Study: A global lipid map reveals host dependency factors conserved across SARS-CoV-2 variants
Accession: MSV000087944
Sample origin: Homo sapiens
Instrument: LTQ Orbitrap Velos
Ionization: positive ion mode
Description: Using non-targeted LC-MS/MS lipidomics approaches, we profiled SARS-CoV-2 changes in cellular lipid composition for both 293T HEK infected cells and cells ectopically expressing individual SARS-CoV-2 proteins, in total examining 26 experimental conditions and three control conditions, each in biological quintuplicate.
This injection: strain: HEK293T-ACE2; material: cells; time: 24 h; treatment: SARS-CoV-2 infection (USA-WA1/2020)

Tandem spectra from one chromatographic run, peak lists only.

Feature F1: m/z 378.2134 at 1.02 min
strong (>30%): 360.240
medium (5-30%): 97.102 99.101 115.050 123.044 141.135 169.131 315.007 318.237 320.295 332.400 333.123 334.379 361.181

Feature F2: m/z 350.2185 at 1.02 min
strong (>30%): 171.121
medium (5-30%): 115.094 123.081 133.104 135.084 143.089 194.119 218.157 268.895 332.187 332.224
weak (<5%): 109.880 169.086 210.140

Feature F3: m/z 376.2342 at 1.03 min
strong (>30%): 313.204 316.139 331.194 358.240 359.210
medium (5-30%): 95.111 113.095 123.047 169.055 186.163 203.110 246.113 288.277 330.269

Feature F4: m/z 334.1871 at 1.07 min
strong (>30%): 113.114 316.181 317.238
medium (5-30%): 99.092 101.134 111.030 115.156 149.065 167.069 169.127 171.084 274.213 289.151 299.291

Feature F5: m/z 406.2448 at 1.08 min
strong (>30%): 388.334 389.201
medium (5-30%): 123.048 125.102 276.177 325.212 332.292 343.246 346.389 348.154 360.918 370.396 371.312 387.299

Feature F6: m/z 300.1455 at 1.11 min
strong (>30%): 282.112 283.080
medium (5-30%): 98.066 112.085 123.095 186.137 212.099 240.138 254.301 255.109 258.246 264.215 268.291 272.325

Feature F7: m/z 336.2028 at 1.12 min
strong (>30%): 318.179
medium (5-30%): 97.129 123.054 164.158 222.132 249.198 276.073 277.180 278.108 290.185 291.191 300.289 301.274 319.247

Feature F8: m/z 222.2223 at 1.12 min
strong (>30%): 222.222
weak (<5%): 180.102 180.174 204.102 204.139

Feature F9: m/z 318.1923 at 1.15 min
strong (>30%): 97.072 282.935 300.154 301.097
medium (5-30%): 95.042 99.129 123.160 157.149 169.028 239.140 258.276 260.147 273.230 274.128

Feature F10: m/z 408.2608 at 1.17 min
strong (>30%): 390.284
medium (5-30%): 99.072 113.058 115.092 123.108 137.133 276.247 278.233 345.253 346.350 348.201 372.332 389.336 391.208

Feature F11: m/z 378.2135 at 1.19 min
strong (>30%): 360.213
medium (5-30%): 99.127 113.076 123.079 183.121 197.191 264.162 315.241 316.236 318.090 320.291 333.175 350.313 361.264

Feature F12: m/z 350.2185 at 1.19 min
strong (>30%): 171.121
medium (5-30%): 115.094 133.105 143.090 218.157 290.177 332.188 332.224 332.260
weak (<5%): 114.888 123.081 176.193 263.846 271.175

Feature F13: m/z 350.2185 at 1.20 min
strong (>30%): 171.045 218.128 332.240
medium (5-30%): 143.048 222.210 236.134 276.270 290.168 292.274 304.327 306.273 314.302 315.258 333.262

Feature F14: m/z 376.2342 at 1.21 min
strong (>30%): 313.326 358.296 359.204
medium (5-30%): 99.119 123.081 169.130 246.294 295.208 314.228 316.260 317.261 318.259 331.241 341.287

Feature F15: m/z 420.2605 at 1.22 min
strong (>30%): 401.326 402.234 403.236
medium (5-30%): 227.211 290.206 332.235 341.097 356.383 357.166 360.213 361.229 362.302 374.393 375.138

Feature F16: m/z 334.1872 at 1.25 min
strong (>30%): 97.091 316.180 317.207
medium (5-30%): 113.151 115.049 169.209 171.166 187.213 220.228 260.049 274.205 288.263 298.154 299.054

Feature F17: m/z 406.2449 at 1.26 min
strong (>30%): 388.279 389.175
medium (5-30%): 123.120 183.090 276.106 325.133 343.208 344.256 346.328 347.248 348.247 360.358 362.135 387.406

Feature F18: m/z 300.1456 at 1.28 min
strong (>30%): 255.175 282.175 283.154
medium (5-30%): 166.965 168.121 181.163 200.121 205.153 226.170 240.228 259.106 264.273 265.126 281.354

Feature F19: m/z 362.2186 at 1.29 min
strong (>30%): 298.834 317.185 344.215 345.092
medium (5-30%): 97.015 99.119 123.039 232.184 288.130 304.175 326.226 327.157 334.130 343.363

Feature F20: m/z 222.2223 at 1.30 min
strong (>30%): 222.222
weak (<5%): 180.177 204.139

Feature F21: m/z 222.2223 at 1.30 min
strong (>30%): 176.195 180.195 194.230 205.185
medium (5-30%): 84.057 112.084 113.026 122.104 162.095 166.149 177.187 186.150
weak (<5%): 65.092 139.105

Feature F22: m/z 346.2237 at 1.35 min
strong (>30%): 301.210 328.211 329.251
medium (5-30%): 179.160 216.120 258.117 269.165 272.194 283.224 286.166 288.206 310.316 311.157 337.961

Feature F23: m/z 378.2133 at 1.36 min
strong (>30%): 360.263
medium (5-30%): 113.083 115.137 123.099 141.141 169.078 264.165 290.163 315.113 316.391 318.265 332.284 336.166 361.380

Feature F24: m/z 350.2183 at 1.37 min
strong (>30%): 171.087 218.034 332.238 333.285
medium (5-30%): 143.093 155.126 262.226 276.029 287.238 290.156 292.162 293.133 304.362 308.334

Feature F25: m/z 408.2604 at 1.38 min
strong (>30%): 390.289
medium (5-30%): 110.972 113.079 123.109 295.175 345.183 347.350 348.272 351.331 362.340 363.260 372.247 389.293 391.242

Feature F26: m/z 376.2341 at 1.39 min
strong (>30%): 313.147 330.669 358.212 359.320
medium (5-30%): 111.052 113.088 169.123 246.259 260.243 288.200 295.083 316.123 332.279 334.289

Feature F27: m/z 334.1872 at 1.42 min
strong (>30%): 316.229 317.121
medium (5-30%): 97.105 99.094 101.085 109.057 113.101 123.142 171.114 187.193 246.077 274.149 276.205 289.203

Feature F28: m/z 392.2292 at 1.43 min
strong (>30%): 374.257
medium (5-30%): 123.152 148.984 150.073 280.083 295.228 318.154 330.368 332.358 334.209 346.410 347.278 348.274 375.234

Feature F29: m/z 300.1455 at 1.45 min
strong (>30%): 255.247 282.223 283.143
medium (5-30%): 114.094 200.174 237.125 238.270 240.101 242.135 243.260 257.125 264.240 265.219 268.259

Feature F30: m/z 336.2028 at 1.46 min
strong (>30%): 318.160
medium (5-30%): 97.115 123.066 164.123 237.160 248.262 262.248 276.162 277.089 278.107 289.952 292.360 301.190 319.188

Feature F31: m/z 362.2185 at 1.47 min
strong (>30%): 299.247 344.312 345.317
medium (5-30%): 95.091 232.229 281.052 302.282 315.226 316.363 317.265 318.208 326.331 327.365 334.316

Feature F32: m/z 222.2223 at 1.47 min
strong (>30%): 222.223
weak (<5%): 170.927 180.103 180.176 204.104 204.138

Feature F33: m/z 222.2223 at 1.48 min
strong (>30%): 180.130 204.195
medium (5-30%): 122.128 123.139 152.154 161.063 161.967 164.139 166.180 176.176 178.212 179.079 194.121 205.248

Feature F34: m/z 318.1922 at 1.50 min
strong (>30%): 300.182 301.174
medium (5-30%): 97.085 113.096 123.112 169.052 221.257 227.053 255.099 258.156 260.199 273.214 283.175 290.258

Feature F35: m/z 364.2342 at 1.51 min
strong (>30%): 346.251
medium (5-30%): 113.051 115.119 123.026 169.065 301.139 304.131 306.300 307.340 318.200 322.292 328.356 345.295 347.304

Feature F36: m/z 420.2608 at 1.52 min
strong (>30%): 401.429 402.271 403.231
medium (5-30%): 123.122 290.253 331.322 332.281 346.296 357.255 360.332 361.160 375.297 376.184 385.225

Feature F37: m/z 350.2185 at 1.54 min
strong (>30%): 171.121
medium (5-30%): 115.094 133.104 135.084 143.089 218.158 332.186 332.224
weak (<5%): 180.814 182.956 242.159 288.328 288.864 332.260

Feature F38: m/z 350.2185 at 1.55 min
strong (>30%): 171.075 218.108 332.229
medium (5-30%): 114.978 143.130 164.073 196.172 217.096 220.026 276.203 290.249 307.261 315.260 333.259

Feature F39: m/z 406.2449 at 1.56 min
strong (>30%): 388.272
medium (5-30%): 123.043 155.055 265.222 276.181 318.244 319.244 332.231 345.704 346.328 349.215 361.249 370.374 389.262

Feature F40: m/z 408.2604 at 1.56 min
strong (>30%): 390.161
medium (5-30%): 97.093 125.029 264.114 278.228 292.267 295.134 333.355 345.208 346.309 348.007 363.305 372.315 391.317

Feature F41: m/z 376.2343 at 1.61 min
strong (>30%): 331.142 358.272
medium (5-30%): 113.096 169.172 171.155 246.168 295.195 304.165 313.282 316.222 330.181 341.200 348.367 359.282

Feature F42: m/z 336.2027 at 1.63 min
strong (>30%): 318.184
medium (5-30%): 99.082 123.099 164.142 219.236 222.152 248.079 276.217 277.106 278.145 290.129 300.174 301.198 319.079

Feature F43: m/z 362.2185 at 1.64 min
strong (>30%): 344.106 345.249
medium (5-30%): 113.141 123.077 232.144 267.230 281.029 288.221 299.086 302.131 316.248 317.248 326.283 327.199

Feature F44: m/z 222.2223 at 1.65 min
strong (>30%): 222.222
weak (<5%): 180.175 204.103 204.139

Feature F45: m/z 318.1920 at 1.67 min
strong (>30%): 300.132 301.233
medium (5-30%): 97.096 113.068 157.082 164.188 171.208 195.126 219.227 255.205 259.221 273.180 282.128 283.100

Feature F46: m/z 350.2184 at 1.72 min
strong (>30%): 171.121
medium (5-30%): 115.094 133.105 135.085 143.090 218.159 227.178 332.189 332.223
weak (<5%): 123.080 157.927 304.195 307.026 334.712

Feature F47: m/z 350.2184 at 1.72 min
strong (>30%): 171.073 218.236 332.190
medium (5-30%): 115.120 220.072 276.149 278.976 290.116 292.208 304.291 314.285 322.371 333.193
weak (<5%): 252.154

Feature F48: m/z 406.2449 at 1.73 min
strong (>30%): 388.243 389.263
medium (5-30%): 123.125 276.172 286.261 318.164 325.220 343.054 346.307 347.356 348.255 365.203 371.224 374.314

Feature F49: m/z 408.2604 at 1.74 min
strong (>30%): 390.265
medium (5-30%): 99.064 113.122 137.063 250.311 278.141 320.318 345.252 348.226 362.210 366.288 372.331 389.309 391.315

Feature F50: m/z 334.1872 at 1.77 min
strong (>30%): 274.121 316.161
medium (5-30%): 97.113 101.136 111.097 112.972 123.066 168.950 171.174 256.248 271.061 289.101 299.165 317.146

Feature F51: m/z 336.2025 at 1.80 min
strong (>30%): 318.177 319.075
medium (5-30%): 115.088 123.126 150.874 164.106 166.139 248.189 276.145 278.335 290.248 300.215 301.176 308.365

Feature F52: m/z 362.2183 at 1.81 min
strong (>30%): 344.234 345.117
medium (5-30%): 97.086 99.095 113.065 123.143 169.088 231.964 298.991 302.184 305.047 317.279 327.227 343.213

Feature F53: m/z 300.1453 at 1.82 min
strong (>30%): 255.022 282.156 283.081
medium (5-30%): 140.052 153.194 155.063 168.099 200.188 210.190 237.983 240.149 241.111 264.134 268.096

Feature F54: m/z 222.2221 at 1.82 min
strong (>30%): 222.222
weak (<5%): 164.108 180.103 180.176 204.103 204.139

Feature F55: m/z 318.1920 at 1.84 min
strong (>30%): 300.186 301.100
medium (5-30%): 111.117 127.080 141.116 157.097 164.205 169.149 195.214 258.131 260.256 273.194 283.181 290.311

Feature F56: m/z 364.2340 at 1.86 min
strong (>30%): 346.245
medium (5-30%): 100.971 123.050 165.159 169.134 251.117 267.187 276.244 301.251 304.169 306.187 328.305 345.288 347.331

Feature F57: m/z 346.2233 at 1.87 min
strong (>30%): 283.191 301.160 328.149 329.212
medium (5-30%): 99.076 113.148 123.091 182.895 225.261 241.134 272.077 286.194 310.098 311.050

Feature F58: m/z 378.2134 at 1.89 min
strong (>30%): 360.215
medium (5-30%): 97.112 99.088 101.090 123.122 125.095 183.106 290.218 315.124 316.322 318.322 333.234 350.405 361.317

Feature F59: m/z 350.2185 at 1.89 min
strong (>30%): 171.120
medium (5-30%): 115.094 133.104 135.084 143.090 218.159 332.188 332.225
weak (<5%): 105.896 162.208 248.929 272.997 290.175 330.796

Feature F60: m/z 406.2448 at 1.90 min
strong (>30%): 388.268 389.054
medium (5-30%): 123.135 276.064 318.189 319.312 325.227 332.223 343.227 346.148 360.198 361.256 370.208 389.669

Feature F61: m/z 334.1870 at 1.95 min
strong (>30%): 316.243 317.196
medium (5-30%): 101.125 109.057 111.093 113.062 123.161 137.102 155.143 168.954 171.136 274.152 276.283 288.319

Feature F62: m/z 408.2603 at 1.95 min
strong (>30%): 390.220
medium (5-30%): 99.079 113.105 123.009 137.068 278.212 345.220 347.782 348.398 350.238 362.272 372.265 373.261 391.190

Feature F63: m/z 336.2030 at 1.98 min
strong (>30%): 318.236
medium (5-30%): 115.124 122.996 141.125 164.159 262.276 275.915 278.163 290.239 300.229 300.996 308.356 319.190
weak (<5%): 204.178

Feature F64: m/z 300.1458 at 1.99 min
strong (>30%): 255.084 282.129 283.207
medium (5-30%): 114.152 212.087 226.239 228.097 240.149 241.108 242.211 243.051 254.221 264.303 265.170

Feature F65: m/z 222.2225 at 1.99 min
strong (>30%): 222.223
weak (<5%): 180.103 180.175 204.139

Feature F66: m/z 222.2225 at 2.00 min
strong (>30%): 180.194 204.174
medium (5-30%): 110.086 147.098 162.128 164.148 165.095 176.082 177.213 194.147 205.129
weak (<5%): 122.093 149.098 180.979

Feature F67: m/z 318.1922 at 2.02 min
strong (>30%): 300.179 301.088
medium (5-30%): 99.080 109.053 111.115 113.095 123.157 127.110 157.091 255.294 260.181 272.965 274.023 283.160

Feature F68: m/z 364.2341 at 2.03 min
strong (>30%): 123.118 346.273
medium (5-30%): 97.040 113.115 169.107 249.123 251.243 301.208 304.373 318.267 328.368 329.294 345.256 347.308

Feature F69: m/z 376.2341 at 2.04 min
strong (>30%): 358.206
medium (5-30%): 95.097 113.145 137.146 169.045 185.960 193.868 246.186 313.206 316.126 331.248 340.151 341.148 359.235

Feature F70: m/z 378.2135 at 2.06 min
strong (>30%): 360.284
medium (5-30%): 97.065 111.060 115.075 122.917 125.100 183.169 248.190 290.141 315.255 318.230 333.368 336.280 361.273

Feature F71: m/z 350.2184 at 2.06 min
strong (>30%): 171.121
medium (5-30%): 115.094 135.084 143.089 218.158 332.224
weak (<5%): 105.878 118.941 123.081 133.105 164.107 251.874 287.754 332.264

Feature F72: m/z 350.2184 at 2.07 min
strong (>30%): 171.051 218.099 332.156
medium (5-30%): 111.104 115.123 276.203 290.235 292.229 304.211 305.198 333.207
weak (<5%): 143.017 234.159 293.212

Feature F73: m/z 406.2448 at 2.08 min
strong (>30%): 388.260 389.229
medium (5-30%): 111.128 123.159 276.237 303.199 343.255 346.290 348.323 349.260 361.161 370.359 371.261 387.450

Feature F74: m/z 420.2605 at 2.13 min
strong (>30%): 357.281 402.268 403.193
medium (5-30%): 99.009 109.138 123.157 169.088 290.162 332.338 360.204 374.326 375.243 378.282 401.390

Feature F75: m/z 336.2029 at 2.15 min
strong (>30%): 318.180
medium (5-30%): 95.124 123.136 137.140 164.144 179.159 222.129 262.015 276.286 278.167 290.136 292.137 300.322 319.141

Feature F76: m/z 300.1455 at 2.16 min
strong (>30%): 282.206 283.095
medium (5-30%): 150.852 163.042 168.125 200.214 212.076 223.222 240.210 241.036 242.168 254.196 255.202 264.250

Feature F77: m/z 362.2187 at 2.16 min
strong (>30%): 298.838 344.184 345.131
medium (5-30%): 123.102 125.109 232.183 274.326 288.111 300.339 301.365 316.305 317.156 326.138 343.238

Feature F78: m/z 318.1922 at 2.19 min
strong (>30%): 221.148 300.154 301.092
medium (5-30%): 97.079 99.031 113.131 169.157 177.109 199.125 243.087 255.087 272.109 274.139 283.266

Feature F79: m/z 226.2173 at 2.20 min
strong (>30%): 86.114 136.068 138.140 150.148 152.174 155.160 166.129 193.182 194.169 208.080 209.121
medium (5-30%): 122.051 180.125 192.195

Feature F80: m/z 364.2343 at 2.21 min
strong (>30%): 346.283 347.179
medium (5-30%): 115.054 123.074 169.026 251.173 301.081 304.089 306.238 319.300 329.082 332.797 345.207 356.258

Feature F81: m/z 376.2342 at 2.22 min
strong (>30%): 313.223 358.280
medium (5-30%): 169.078 211.168 246.274 271.129 288.229 315.247 316.244 331.267 332.345 340.173 359.290 367.879

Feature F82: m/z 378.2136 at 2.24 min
strong (>30%): 317.251 360.218 369.309
medium (5-30%): 123.111 229.896 248.074 265.218 272.844 290.211 315.031 318.186 333.223 355.692 361.108

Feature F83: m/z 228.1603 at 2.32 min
strong (>30%): 170.077 182.166 210.162 211.146
medium (5-30%): 95.018 110.064 128.077 152.100 153.106 156.045 168.138 192.106 193.131 194.202

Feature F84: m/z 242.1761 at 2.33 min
strong (>30%): 224.138
medium (5-30%): 140.145 142.097 181.151 184.153 196.166 200.098 206.187 207.246 210.128 225.236
weak (<5%): 169.048 178.152 197.233

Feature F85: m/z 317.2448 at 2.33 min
strong (>30%): 256.192 256.228
medium (5-30%): 317.245

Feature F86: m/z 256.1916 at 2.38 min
strong (>30%): 195.105 238.225 239.180
medium (5-30%): 196.199 198.203 210.207 220.275 221.119 224.226 228.200
weak (<5%): 99.119 155.010 184.126 193.151

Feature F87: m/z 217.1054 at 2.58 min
strong (>30%): 155.011 199.167
medium (5-30%): 128.016 129.012 133.169 135.051 156.137 172.088 173.100
weak (<5%): 95.105 141.971 161.198 174.113

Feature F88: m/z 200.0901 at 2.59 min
strong (>30%): 138.126 139.116 182.194
medium (5-30%): 74.090 98.123 118.145 156.150
weak (<5%): 115.155 154.075 168.168 183.110

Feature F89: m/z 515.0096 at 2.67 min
strong (>30%): 186.996 269.000
medium (5-30%): 104.993

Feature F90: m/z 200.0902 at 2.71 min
strong (>30%): 138.006
medium (5-30%): 84.121 167.017 171.047 183.209
weak (<5%): 158.986

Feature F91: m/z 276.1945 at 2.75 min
strong (>30%): 215.206 216.142 218.180 258.099 259.154
medium (5-30%): 137.910 156.166 171.110 194.100 195.208 213.051 221.996 232.104 248.033
